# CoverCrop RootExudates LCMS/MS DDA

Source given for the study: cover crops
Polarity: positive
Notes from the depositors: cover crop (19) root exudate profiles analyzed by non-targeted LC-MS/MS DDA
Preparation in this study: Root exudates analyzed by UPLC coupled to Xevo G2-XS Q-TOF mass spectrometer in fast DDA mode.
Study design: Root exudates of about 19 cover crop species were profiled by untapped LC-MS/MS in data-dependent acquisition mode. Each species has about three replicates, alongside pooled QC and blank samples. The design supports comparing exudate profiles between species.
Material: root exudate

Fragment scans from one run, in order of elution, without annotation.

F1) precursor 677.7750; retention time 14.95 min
164.091 66
313.069 66
390.221 59
393.268 91
439.414 75
477.356 66
551.814 81
554.345 84
567.316 56
570.404 78
596.967 88
614.388 100
636.944 63

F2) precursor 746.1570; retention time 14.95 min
145.984 2
150.069 3
185.978 2
243.060 6
248.206 2
264.175 2
273.110 2
287.102 4
355.088 3
497.833 7
546.199 2
599.376 7
648.415 3
675.686 2
705.505 2
718.485 5
741.091 2
746.168 100

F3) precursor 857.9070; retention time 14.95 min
289.278 6
320.009 5
373.216 4
400.199 5
498.303 4
498.967 6
508.007 6
528.366 4
537.365 6
573.326 6
702.158 5
711.465 4
773.583 5
857.905 100

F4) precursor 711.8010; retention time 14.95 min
75.097 1
203.053 1
218.114 1
293.197 1
419.276 1
438.787 1
544.317 1
564.363 1
572.634 1
599.990 1
608.385 1
643.433 1
667.942 1
688.127 1
695.460 1
699.120 1
701.291 1
711.810 100

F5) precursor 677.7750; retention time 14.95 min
64.980 38
107.964 43
217.053 38
399.898 55
406.273 38
408.763 68
495.457 100
567.324 40
587.853 51
631.507 43
661.332 43
664.581 38
665.376 49

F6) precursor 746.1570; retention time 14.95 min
158.125 4
255.935 2
282.050 3
305.110 3
341.101 3
349.156 2
352.013 2
375.240 3
409.164 3
440.943 2
532.198 2
576.332 3
593.381 2
658.417 3
711.788 3
713.153 6
734.940 6
746.161 100

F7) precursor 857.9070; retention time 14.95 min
119.086 4
385.299 4
418.299 6
466.297 5
477.223 4
547.414 4
625.432 13
629.422 4
637.409 4
681.789 4
684.076 4
687.533 4
778.921 8
785.480 5
823.473 7
823.563 7
844.049 6
857.910 100

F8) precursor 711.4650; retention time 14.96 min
194.160 3
273.255 4
303.118 3
372.961 4
388.220 3
411.246 5
438.034 5
473.516 4
506.210 4
542.958 4
575.673 4
637.431 4
665.300 4
671.488 4
698.108 5
707.041 4
707.095 5
711.462 100

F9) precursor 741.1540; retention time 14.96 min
236.162 3
252.158 2
285.062 2
458.970 2
463.293 2
487.954 3
503.118 4
541.368 2
542.326 2
556.434 2
645.358 2
645.387 4
656.584 4
684.349 3
689.491 4
697.591 2
712.469 2
741.160 100

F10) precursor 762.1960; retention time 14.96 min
147.072 70
221.105 100
281.056 87
283.052 77
300.085 49
309.893 45
431.083 70
432.079 89
451.263 43
507.134 57
525.340 57
603.422 45
643.429 45
663.467 68
697.466 89
729.414 53
735.452 57
739.782 45

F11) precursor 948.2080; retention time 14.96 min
59.057 13
271.223 8
295.147 9
370.365 5
571.358 7
670.954 5
794.526 9
836.052 5
862.897 7
903.721 11
904.646 6
920.592 7
930.346 5
948.204 100

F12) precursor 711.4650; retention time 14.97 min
231.090 1
244.160 1
281.034 1
295.056 1
335.886 1
348.336 3
394.889 1
427.277 1
445.282 1
492.747 2
493.663 1
541.126 1
576.129 1
635.097 1
671.190 2
687.473 2
699.466 1
711.476 100

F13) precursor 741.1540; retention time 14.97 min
108.080 4
231.070 4
281.065 6
402.989 3
407.748 4
446.315 12
467.380 6
468.377 3
475.016 3
481.377 3
499.291 4
537.180 3
601.443 8
628.739 4
697.423 4
707.966 3
727.464 4
741.161 100

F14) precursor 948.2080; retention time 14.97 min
155.180 6
191.130 5
337.728 7
341.057 5
408.300 6
526.318 5
538.591 34
579.364 5
600.381 5
603.411 5
678.444 5
774.864 5
850.893 8
857.684 5
890.604 7
948.205 100

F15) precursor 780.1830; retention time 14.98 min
175.131 4
186.133 5
238.917 4
374.862 5
431.318 4
489.885 6
513.661 6
559.372 4
575.333 4
628.762 9
636.415 4
691.620 4
713.384 5
736.586 4
744.571 4
780.193 100

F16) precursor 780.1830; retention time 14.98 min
157.099 9
434.931 4
628.748 8
692.463 4
740.669 5
748.814 4
780.177 100

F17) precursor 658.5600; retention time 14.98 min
205.196 70
245.148 100
266.160 50
269.172 90
321.271 90
356.729 55
382.216 50
401.251 98
448.298 60
459.402 75
461.293 70
497.356 83
512.487 85
536.372 93
556.949 52
605.542 50
649.900 68
653.083 57

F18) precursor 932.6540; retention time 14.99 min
237.154 1
314.213 1
349.265 1
358.031 1
359.120 1
573.045 1
599.495 1
608.131 1
627.118 1
712.127 1
809.343 1
820.905 1
879.782 1
885.510 1
886.792 1
905.078 1
926.203 1
932.647 100

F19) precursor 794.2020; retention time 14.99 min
113.053 2
295.171 5
295.693 2
410.253 2
417.658 5
517.509 5
519.291 2
538.608 2
542.899 5
612.655 2
629.438 2
659.357 3
697.579 2
731.475 2
759.930 3
761.193 3
767.002 2
794.198 100

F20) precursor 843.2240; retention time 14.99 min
221.150 3
245.113 3
300.004 4
365.924 3
514.008 4
581.387 4
612.410 6
647.675 14
657.950 4
658.463 10
664.651 4
685.479 4
692.810 5
722.540 11
780.176 4
782.546 4
827.020 4
843.232 100

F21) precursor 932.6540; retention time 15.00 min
226.992 1
486.455 2
489.059 1
591.457 1
599.501 1
612.576 1
618.515 1
692.113 1
692.456 1
711.473 1
712.470 1
739.482 1
857.020 1
867.300 1
879.726 1
879.750 2
915.066 1
932.646 100

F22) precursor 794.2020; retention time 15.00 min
117.087 2
191.009 5
238.994 2
255.088 3
269.252 5
362.765 4
472.162 3
541.317 2
663.099 3
677.432 2
709.932 3
720.230 3
758.578 2
783.337 2
794.199 100

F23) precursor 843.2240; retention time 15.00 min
100.106 4
196.142 7
233.180 4
301.178 4
313.303 6
447.306 7
489.358 9
630.107 5
656.455 5
665.299 4
676.932 5
788.596 5
814.548 4
814.876 5
823.329 7
843.229 100

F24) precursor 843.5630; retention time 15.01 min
57.036 4
100.112 6
179.113 6
283.160 6
321.240 8
506.670 5
524.983 6
570.882 4
575.176 4
655.519 14
690.971 6
765.170 5
770.989 9
773.049 8
795.002 4
798.610 7
818.859 8
843.566 100

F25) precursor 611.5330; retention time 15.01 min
91.082 100
117.090 33
301.143 41
347.295 30
350.721 46
387.925 33
414.255 36
475.302 34
484.325 44
519.705 36
566.373 51
571.527 33
579.365 31
594.252 36

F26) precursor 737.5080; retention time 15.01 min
75.100 4
116.079 4
157.129 7
259.177 5
262.197 6
265.180 5
271.051 4
330.304 8
377.236 4
389.224 6
441.238 5
508.357 4
594.927 5
598.390 12
605.404 7
692.491 8
726.448 4
737.503 100

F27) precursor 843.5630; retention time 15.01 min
99.083 4
311.298 6
371.181 5
443.084 6
580.185 6
594.265 4
643.431 6
649.988 6
650.984 4
673.337 6
675.701 5
692.780 6
694.413 4
762.972 13
802.491 6
823.552 4
832.037 5
843.567 100

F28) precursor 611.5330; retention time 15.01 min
255.237 30
268.984 31
310.343 25
375.048 37
389.214 27
400.818 29
408.770 27
445.271 30
459.327 26
505.794 25
526.343 34
544.373 100
548.211 25
571.539 30
575.504 27
587.520 29

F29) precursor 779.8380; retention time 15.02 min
166.100 100
290.194 29
295.109 36
456.152 25
497.005 22
500.150 17
555.198 17
565.511 17
591.374 21
636.165 18
638.423 27
677.404 20
691.297 19
739.526 19

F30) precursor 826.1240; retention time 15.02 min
186.121 15
197.228 5
237.171 4
243.158 4
453.048 4
503.933 6
528.345 5
541.351 4
543.058 5
554.337 5
561.370 6
642.442 14
679.452 9
731.818 6
741.315 5
742.543 16
770.502 4
826.117 100

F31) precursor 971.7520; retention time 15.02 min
103.076 4
323.103 3
661.207 5
945.282 4
951.047 4
966.937 4
971.739 100

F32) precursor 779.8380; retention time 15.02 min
101.078 42
343.418 51
357.139 31
358.030 36
418.961 34
447.354 30
451.236 30
587.923 33
595.458 31
601.280 54
628.761 70
681.188 31
682.437 31
689.735 30
700.196 39
742.005 42
760.504 100
764.264 69

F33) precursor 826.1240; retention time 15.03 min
173.025 9
194.119 6
262.995 6
276.109 5
291.211 5
347.195 5
379.235 6
415.134 5
458.861 10
627.965 5
702.173 8
702.941 5
714.440 6
744.988 9
782.044 7
786.527 15
799.536 9
826.125 100

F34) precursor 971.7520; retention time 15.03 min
130.101 13
418.279 9
504.447 10
515.310 10
553.461 8
592.069 25
692.486 15
723.503 14
731.481 8
763.511 8
775.142 10
786.996 19
823.014 8
825.604 19
843.219 9
880.547 9
950.315 28
971.739 100

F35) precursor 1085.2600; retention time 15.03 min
393.948 39
509.223 37
516.973 47
524.164 84
597.239 86
653.139 49
675.711 100
684.934 47
711.483 41
741.165 41
836.822 55
839.869 47
971.178 55

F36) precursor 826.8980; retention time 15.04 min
206.139 49
211.241 46
307.195 64
361.227 51
447.291 72
511.950 62
563.383 82
618.394 64
652.429 46
700.946 51
728.178 69
741.541 100
768.493 49
782.530 46
786.520 54
797.465 67
810.546 46

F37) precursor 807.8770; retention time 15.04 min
157.099 44
250.182 28
362.972 49
536.623 35
578.968 31
584.405 54
624.408 35
634.084 38
677.787 29
737.495 56
740.466 43
742.503 35
755.519 100
757.070 50
766.954 50
780.194 31
795.540 71
804.102 46

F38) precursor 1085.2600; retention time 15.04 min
509.530 4
516.212 3
595.237 5
712.142 3
755.474 3
784.993 3
951.122 5
974.862 3
1035.197 3
1039.923 4
1085.249 100

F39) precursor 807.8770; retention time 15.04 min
75.050 54
341.782 37
408.924 56
495.313 40
525.801 48
579.420 54
665.486 62
673.003 75
679.114 48
714.120 35
722.907 37
741.531 100
751.489 40
762.055 38
779.494 52
779.871 58
784.244 46
807.875 48

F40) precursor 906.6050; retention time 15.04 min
124.090 55
124.098 42
281.054 76
315.002 33
324.159 35
341.003 33
355.064 100
429.090 73
430.087 53
430.118 86
431.091 33
439.181 32
827.497 35
843.871 47
862.628 39
863.658 44
872.903 68
873.118 52

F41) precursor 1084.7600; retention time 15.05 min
371.142 4
731.517 7
795.841 4
865.723 6
1027.831 4
1084.748 100

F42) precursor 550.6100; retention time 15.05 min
148.978 31
166.126 31
181.084 27
267.272 23
296.295 35
347.106 43
430.127 27
440.210 25
467.803 43
478.240 100
509.422 31

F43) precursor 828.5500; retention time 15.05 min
100.109 4
117.091 4
304.340 4
335.223 5
345.126 4
380.245 4
498.001 4
524.359 4
543.277 4
560.354 5
609.430 6
642.168 4
663.401 6
727.512 4
778.832 5
809.212 5
813.443 4
828.553 100

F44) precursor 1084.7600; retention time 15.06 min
339.937 3
429.417 3
543.325 4
699.490 3
772.159 3
780.177 3
827.001 3
957.538 3
997.227 6
1006.210 4
1032.887 6
1051.780 3
1084.744 100

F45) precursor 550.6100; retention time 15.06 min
69.063 55
170.958 100
185.990 53
266.211 58
283.286 63
284.015 63
299.301 100
330.089 47
331.125 92
349.171 58
381.001 63
383.172 60
409.360 66
504.215 53

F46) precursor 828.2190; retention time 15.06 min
175.141 49
264.240 72
306.138 100
494.929 51
581.365 46
597.570 72
664.103 46
683.381 62
706.470 87
711.800 54
788.487 67
789.491 56
793.251 62
805.853 69
817.072 51

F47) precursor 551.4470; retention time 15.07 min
222.122 78
280.128 70
313.318 89
321.233 74
328.351 89
333.282 85
341.087 89
383.182 81
425.119 78
488.309 67
509.196 74
524.842 85
534.474 100
540.979 67

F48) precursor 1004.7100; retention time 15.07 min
405.302 11
502.240 11
511.789 27
714.176 21
730.819 10
739.001 11
793.199 63
796.521 33
806.596 22
815.217 10
866.059 12
898.778 11
923.979 10
932.653 28
960.962 26
995.646 13
998.504 10
1004.722 100

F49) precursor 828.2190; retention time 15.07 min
101.064 9
231.108 8
348.993 17
385.228 7
445.269 7
529.425 9
616.300 13
712.466 8
739.560 12
744.495 9
753.484 9
765.409 7
769.122 7
782.491 13
786.654 12
787.607 11
795.574 13
828.217 100

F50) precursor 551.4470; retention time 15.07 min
89.064 49
222.144 62
282.267 46
296.300 100
300.313 54
366.979 72
437.265 54
452.304 85
495.260 46
511.307 85

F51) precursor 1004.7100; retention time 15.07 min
341.194 55
367.244 61
576.443 67
579.013 79
594.350 79
628.744 64
697.184 55
702.810 64
711.826 61
746.147 100
768.572 58
833.293 55
855.644 88
969.534 55

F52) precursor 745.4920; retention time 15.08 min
371.219 5
374.902 4
426.126 4
429.293 8
450.938 4
467.750 4
489.054 5
552.507 4
577.004 4
611.891 4
663.991 5
700.550 11
717.503 4
729.524 4
736.222 4
745.496 100

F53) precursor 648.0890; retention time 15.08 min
133.086 35
175.136 33
241.211 79
255.231 49
269.251 63
307.906 32
332.168 35
408.265 33
524.896 65
566.457 33
604.170 33
608.494 35
629.433 37
629.744 100

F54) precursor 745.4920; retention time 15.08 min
87.045 7
173.150 4
177.145 5
195.001 6
289.235 5
296.686 5
341.336 4
365.441 6
379.206 4
385.974 4
525.931 5
660.072 7
680.355 12
700.426 4
707.581 4
717.441 5
731.883 13
745.502 100

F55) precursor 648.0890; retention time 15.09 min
99.081 9
269.240 10
297.282 9
329.004 9
336.174 16
386.459 10
551.327 33
562.657 9
569.290 12
603.495 9
648.086 100

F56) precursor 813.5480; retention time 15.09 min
99.111 8
100.111 6
399.320 8
524.311 9
577.002 12
649.189 8
710.594 7
730.928 6
730.959 5
745.570 6
769.525 8
786.476 5
811.553 7
813.543 100

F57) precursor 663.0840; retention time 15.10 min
85.103 29
115.080 75
291.975 90
482.317 40
495.263 30
552.320 38
579.731 44
587.739 98
596.344 100
607.398 29
622.956 38
630.585 29
634.092 30
641.121 44

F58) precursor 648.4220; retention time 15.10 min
101.055 7
234.961 6
255.230 4
257.245 4
269.248 9
283.166 8
309.019 5
386.660 6
461.304 4
503.353 7
509.326 7
558.425 5
587.296 4
628.774 17
629.762 5
631.852 6
636.422 4
648.431 100

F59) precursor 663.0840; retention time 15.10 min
175.138 47
207.040 39
321.172 47
361.198 39
381.866 55
407.854 47
442.885 37
482.664 37
483.931 47
495.248 35
495.267 39
496.269 45
519.362 100
607.380 47
607.408 45
608.412 45
631.386 43
635.815 67

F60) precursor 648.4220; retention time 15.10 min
119.087 5
241.220 8
269.248 18
273.110 5
419.282 9
462.325 6
469.187 5
503.980 8
507.128 5
507.340 5
550.518 6
575.346 8
586.625 5
607.492 6
612.545 6
621.432 5
636.184 7
648.425 100

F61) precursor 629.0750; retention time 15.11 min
247.130 57
333.199 51
352.181 64
468.715 100
547.839 53
549.572 85
555.113 55
584.296 57
587.497 68
588.489 64
612.904 68
614.096 74

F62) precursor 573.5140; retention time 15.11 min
129.030 27
197.137 35
219.097 31
263.158 37
335.877 30
361.167 37
424.916 25
429.280 54
496.189 25
502.497 27
529.317 25
533.437 39
533.458 100

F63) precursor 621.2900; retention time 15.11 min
152.948 65
247.143 71
331.209 68
342.213 61
342.714 65
371.256 71
401.435 65
409.772 100
458.232 61
482.498 71
517.333 68
525.339 65
553.854 71
581.244 81
584.378 58

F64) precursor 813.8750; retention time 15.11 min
133.086 3
163.005 9
369.368 3
527.366 6
655.426 4
673.426 3
678.364 4
728.507 3
740.545 6
767.496 4
779.576 4
785.190 4
813.877 100

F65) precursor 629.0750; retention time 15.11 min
89.057 62
117.095 38
341.305 47
356.063 45
389.276 100
424.282 67
428.982 47
498.692 73
498.804 56
547.196 40
559.839 55
584.067 38
587.419 91
588.539 87
588.746 45
609.628 55
617.535 42
624.418 44

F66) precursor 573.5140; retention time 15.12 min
132.968 17
184.981 7
452.216 9
490.210 7
492.903 9
533.429 7
533.479 27
573.509 100

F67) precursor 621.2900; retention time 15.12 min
59.051 59
202.101 62
206.096 56
273.102 54
286.170 79
287.115 49
294.928 64
304.953 51
306.222 100
379.106 79
438.274 46
439.099 97
452.251 59
467.306 46
485.940 46
496.328 54
554.844 69
581.460 92

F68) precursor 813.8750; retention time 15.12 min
281.063 68
348.226 98
375.243 49
447.323 73
477.874 100
506.910 46
582.332 49
586.388 49
643.933 81
656.515 44
667.589 51
728.487 44
729.527 59
772.468 81

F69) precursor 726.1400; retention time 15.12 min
64.979 25
347.239 19
389.249 20
429.074 33
450.835 34
467.806 33
504.197 30
516.997 23
629.108 34
669.658 43
679.325 44
681.434 21
685.424 41
685.459 90
685.620 20
686.447 100
702.829 24
711.474 43

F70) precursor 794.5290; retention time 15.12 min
127.147 10
233.175 5
245.029 5
276.919 6
345.115 5
345.911 5
407.283 11
429.249 5
504.258 5
521.591 5
556.196 9
563.067 9
589.407 5
712.684 6
770.509 6
781.773 5
787.383 9
794.521 100

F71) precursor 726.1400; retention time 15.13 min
165.090 40
235.159 38
315.211 37
325.946 78
327.096 38
366.220 40
404.923 46
447.296 35
455.810 66
487.311 38
538.497 37
579.354 38
683.431 60
684.952 38
685.448 100
686.445 69
690.524 58
704.819 37

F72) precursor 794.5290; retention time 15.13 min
117.091 45
233.177 55
285.253 45
340.928 45
342.863 86
363.230 90
390.252 43
458.354 79
515.905 48
518.950 81
636.392 64
674.928 57
712.990 76
731.564 57
736.603 50
759.559 100
776.619 55
779.947 45

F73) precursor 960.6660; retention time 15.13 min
296.227 6
394.224 6
471.855 7
500.399 7
575.174 8
625.492 6
663.432 7
699.731 11
701.352 6
733.493 10
744.994 15
812.796 7
819.516 7
843.889 6
900.696 14
939.607 6
952.540 11
960.662 100

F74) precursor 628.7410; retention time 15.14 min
133.089 45
177.110 41
223.100 45
233.114 41
351.232 50
356.067 48
415.256 41
418.886 38
428.194 50
515.161 34
531.467 45
548.642 100
589.248 36
600.062 84
601.235 68
605.416 52
615.402 88
618.995 34
